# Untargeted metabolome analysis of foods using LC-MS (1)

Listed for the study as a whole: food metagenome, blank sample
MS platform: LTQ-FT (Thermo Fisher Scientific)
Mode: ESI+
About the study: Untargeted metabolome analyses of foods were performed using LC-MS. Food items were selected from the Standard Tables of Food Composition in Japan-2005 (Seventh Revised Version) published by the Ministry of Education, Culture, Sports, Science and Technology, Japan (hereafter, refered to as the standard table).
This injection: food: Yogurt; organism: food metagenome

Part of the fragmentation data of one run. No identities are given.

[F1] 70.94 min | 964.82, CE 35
{911.010, 1000} {906.278, 517} {901.167, 371} {729.095, 353} {625.544, 339}
{875.777, 227} {475.345, 156} {848.579, 156} {394.153, 148} {549.984, 76}
{744.804, 66} {869.882, 52}

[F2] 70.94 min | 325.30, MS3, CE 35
{307.273, 1000} {247.342, 391} {95.012, 110} {265.356, 69} {223.137, 62}
{225.405, 54} {157.179, 51} {146.883, 49} {181.263, 48} {289.234, 42}
{154.976, 41} {255.211, 40} {209.153, 39} {185.101, 39} {187.117, 36}
{144.918, 36} {188.942, 35} {171.189, 33}

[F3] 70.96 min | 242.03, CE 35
{200.915, 1000} {224.107, 290} {182.786, 43} {207.081, 41} {184.037, 34}
{142.106, 20} {196.144, 20} {135.074, 16} {197.956, 15} {223.159, 14}
{205.863, 14} {201.845, 14} {168.796, 12} {76.960, 12}

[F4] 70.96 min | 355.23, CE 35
{337.308, 1000} {313.833, 425} {243.043, 92} {206.074, 48} {332.026, 29}
{309.353, 26} {267.895, 24} {299.033, 24} {253.116, 23} {314.894, 21}
{344.851, 18}

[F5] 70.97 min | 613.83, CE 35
{532.863, 1000} {214.252, 630} {572.595, 515} {519.768, 479} {383.235, 401}
{481.282, 391} {578.124, 376} {416.794, 355} {524.383, 345} {596.571, 326}
{521.555, 317} {567.131, 317} {595.951, 291} {458.469, 267} {556.684, 218}
{327.210, 177} {476.770, 168} {415.732, 150}

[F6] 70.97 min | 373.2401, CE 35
{355.171, 1000} {279.312, 152} {281.172, 147} {265.196, 110} {173.209, 76}
{199.105, 72} {187.058, 72} {337.345, 69} {283.053, 69} {331.748, 67}
{342.142, 61} {209.100, 61} {271.246, 59} {356.276, 58} {239.152, 57}
{241.075, 57} {185.027, 54} {311.259, 52}

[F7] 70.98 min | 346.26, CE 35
{328.091, 1000} {275.168, 1000} {293.193, 998} {328.913, 830} {251.174, 586}
{315.206, 583} {121.102, 576} {211.140, 535} {310.165, 417} {252.979, 399}
{227.179, 397} {266.836, 388} {335.292, 359} {146.896, 351} {281.268, 328}
{225.001, 325} {229.158, 318} {190.056, 309}

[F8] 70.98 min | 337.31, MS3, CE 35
{319.359, 1000} {243.278, 147} {301.312, 129} {281.299, 124} {116.984, 110}
{239.071, 87} {181.213, 82} {194.746, 82} {255.344, 77} {211.107, 72}
{137.212, 72} {147.159, 68} {159.034, 68} {201.259, 61} {215.222, 61}
{129.017, 56} {309.366, 47} {226.155, 45}

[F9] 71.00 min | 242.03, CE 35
{200.800, 1000} {224.168, 182} {223.207, 86} {183.077, 82} {206.206, 59}
{196.079, 51} {219.034, 46} {123.121, 28} {199.104, 28} {114.004, 27}
{221.222, 27} {182.073, 25} {120.901, 25} {224.841, 24} {180.176, 20}
{195.248, 18} {214.171, 16} {137.134, 12}

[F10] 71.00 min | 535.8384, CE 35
{518.036, 1000} {363.036, 978} {489.294, 476} {508.688, 395} {245.227, 363}
{300.099, 298} {419.360, 264} {283.282, 167} {309.154, 107} {268.267, 95}

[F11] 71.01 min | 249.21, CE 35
{172.984, 1000} {231.040, 216} {174.852, 96} {116.917, 70} {190.898, 50}
{193.061, 40} {220.876, 24} {188.973, 23} {203.188, 18} {175.973, 13}
{206.913, 13} {133.165, 12} {213.188, 11}

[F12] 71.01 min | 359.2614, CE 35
{341.247, 1000} {251.221, 145} {323.386, 136} {265.327, 104} {247.185, 38}
{324.239, 34} {234.209, 32} {328.059, 29} {301.288, 28} {241.028, 28}
{298.258, 22} {245.167, 18} {310.760, 16} {188.893, 16} {269.038, 16}
{317.947, 16} {148.931, 15} {154.975, 14}

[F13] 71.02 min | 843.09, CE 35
{825.287, 1000} {830.674, 948} {340.940, 656} {466.126, 548} {766.109, 428}
{645.000, 281} {616.635, 148} {414.182, 147} {652.023, 121} {555.575, 107}

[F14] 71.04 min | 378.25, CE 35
{360.193, 1000} {361.158, 909} {343.079, 516} {368.959, 297} {342.207, 206}
{150.995, 200} {289.274, 182} {155.048, 166} {254.969, 158} {369.938, 146}
{329.099, 142} {291.102, 122} {277.235, 117} {145.143, 106} {229.278, 106}
{176.829, 104} {320.200, 101} {315.270, 99}

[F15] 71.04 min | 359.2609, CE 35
{341.317, 1000} {251.185, 117} {323.134, 98} {265.187, 84} {349.883, 56}
{247.135, 48} {313.289, 33} {302.982, 30} {241.024, 25} {328.135, 25}
{268.945, 24} {317.898, 24} {309.952, 23} {291.145, 17} {211.050, 16}
{344.348, 15} {283.218, 15} {284.138, 14}

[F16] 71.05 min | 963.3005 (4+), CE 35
{1994.238, 1000} {1975.451, 965} {1987.321, 768} {1996.593, 628} {1955.116, 602}
{1961.468, 479} {1892.542, 329} {1930.152, 248} {1863.316, 210} {1903.605, 203}
{1137.509, 199} {900.352, 196} {1926.269, 182} {1952.720, 177} {1932.845, 172}
{1971.596, 164} {1978.661, 139} {1984.639, 138}

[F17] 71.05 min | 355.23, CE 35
{337.316, 1000} {313.899, 273} {294.941, 87} {331.155, 37} {243.243, 34}
{319.063, 32} {224.807, 29} {346.939, 23} {284.812, 23} {197.099, 23}
{210.948, 22} {331.872, 19} {207.148, 19} {130.980, 18} {309.224, 16}
{283.331, 15} {227.020, 14} {338.363, 14}

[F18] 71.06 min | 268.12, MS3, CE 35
{212.055, 1000} {252.124, 84} {184.234, 11}

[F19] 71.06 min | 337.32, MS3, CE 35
{319.260, 1000} {309.382, 390} {295.172, 246} {243.115, 242} {261.169, 219}
{180.985, 202} {175.217, 176} {293.301, 114} {104.850, 101} {118.988, 93}
{301.526, 80} {214.688, 80} {223.226, 80} {269.346, 75} {211.282, 75}
{227.059, 75} {158.963, 72} {195.162, 71}

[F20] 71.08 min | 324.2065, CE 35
{268.127, 1000} {212.088, 33} {306.084, 16}

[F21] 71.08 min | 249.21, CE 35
{172.984, 1000} {114.856, 367} {174.994, 242} {230.998, 180} {159.034, 31}
{100.943, 19} {157.199, 17} {136.988, 13} {161.129, 12}

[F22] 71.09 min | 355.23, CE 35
{337.302, 1000} {313.853, 277} {309.133, 41} {261.301, 38} {255.051, 36}
{331.741, 27} {148.862, 23} {257.944, 23} {201.159, 16} {334.335, 16}
{278.978, 15} {313.153, 14} {214.955, 14} {177.113, 11}

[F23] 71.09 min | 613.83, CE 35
{503.196, 1000} {595.663, 937} {492.169, 415} {429.082, 316} {453.731, 240}
{569.418, 237} {567.740, 219} {498.071, 177} {530.826, 167} {295.157, 149}
{327.375, 148} {596.331, 144} {577.359, 128} {257.183, 128}

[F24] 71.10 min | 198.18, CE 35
{97.004, 1000} {180.189, 769} {99.948, 634} {106.943, 569} {121.034, 547}
{93.024, 540} {83.050, 539} {68.925, 446} {128.161, 414} {163.068, 329}
{111.035, 296} {142.053, 235} {78.997, 222} {124.998, 202} {122.854, 149}
{124.071, 140} {155.961, 135} {176.959, 132}

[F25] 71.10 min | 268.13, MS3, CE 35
{212.098, 1000} {251.930, 66} {184.138, 20} {166.298, 10}

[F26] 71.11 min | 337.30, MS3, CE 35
{319.253, 1000} {243.231, 412} {239.215, 156} {301.370, 155} {309.299, 131}
{166.960, 121} {204.962, 117} {181.135, 108} {284.424, 83} {249.100, 74}
{229.181, 71} {232.922, 70} {201.144, 68} {207.104, 66} {135.156, 64}
{283.205, 62} {213.155, 57} {241.199, 57}

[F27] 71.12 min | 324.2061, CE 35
{268.129, 1000} {212.211, 36} {306.286, 12}

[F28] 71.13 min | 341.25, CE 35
{323.295, 1000} {305.287, 38} {203.225, 30} {189.106, 22} {297.143, 18}
{177.198, 18} {123.082, 14} {230.934, 14} {229.208, 13} {149.014, 13}
{236.912, 11} {197.227, 11} {142.891, 11} {194.982, 11} {165.126, 10}
{161.189, 10} {255.178, 10} {108.923, 10}

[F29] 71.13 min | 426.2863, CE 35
{408.053, 1000} {409.015, 761} {417.968, 236} {390.714, 190} {281.217, 139}
{395.084, 127} {239.265, 125} {173.142, 124} {170.046, 118} {313.152, 116}
{355.335, 115} {384.155, 102} {356.978, 100} {227.013, 96} {397.325, 90}
{379.802, 87} {196.243, 85} {401.985, 78}

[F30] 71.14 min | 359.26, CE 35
{341.277, 1000} {323.161, 106} {251.231, 90} {265.329, 85} {310.083, 39}
{315.144, 38} {313.186, 22} {247.279, 21} {281.280, 19} {135.077, 19}
{285.038, 18} {328.193, 18} {253.155, 17} {252.115, 15} {187.033, 13}
{255.210, 11} {296.250, 11} {125.016, 10}
